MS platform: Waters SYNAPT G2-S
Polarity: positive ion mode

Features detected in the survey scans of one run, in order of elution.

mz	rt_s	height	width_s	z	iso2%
566.379	1293	3.2e2	2	-	-
540.408	1294	4.5e2	2	-	-
1050.958	1294	3.5e2	1	-	-
507.246	1294	3.2e2	4	-	-
613.332	1294	2.6e2	1	-	-
368.421	1295	2.4e2	1	-	-
621.322	1295	3.9e2	1	-	-
135.926	1295	3.1e2	1	-	-
549.420	1295	2.5e2	2	-	-
1078.808	1295	2.2e2	6	-	-
384.310	1295	2.2e2	3	-	-
151.095	1295	2.1e2	3	-	-
124.086	1295	3.8e2	10	-	-
480.543	1295	3.5e2	2	-	-
572.409	1295	2.9e2	3	-	-
327.075	1295	2.8e2	4	-	-
256.261	1295	2.7e2	1	-	-
433.309	1295	2.4e2	4	-	-
901.407	1296	4.4e2	1	-	-
546.454	1296	3.8e2	3	-	-
468.382	1296	3.6e2	2	-	-
282.276	1296	3.5e2	3	-	-
516.420	1296	3.0e2	2	-	-
251.044	1296	2.5e2	5	-	-
270.098	1296	2.4e2	2	-	-
488.389	1296	2.3e2	3	-	-
613.348	1296	2.1e2	2	-	-
539.906	1296	3.3e2	2	-	-
622.328	1296	2.4e2	2	-	-
313.216	1296	2.2e2	2	-	-
161.131	1296	2.6e2	4	-	-
549.428	1297	3.2e2	1	-	-
399.245	1297	2.3e2	6	-	-
171.148	1297	2.9e2	5	-	-
698.573	1297	2.5e2	2	-	-
360.357	1297	2.6e2	8	-	-
270.280	1297	2.5e2	2	-	-
645.323	1297	4.0e2	1	-	-
622.462	1297	2.5e2	4	-	-
535.245	1297	2.2e2	9	-	-
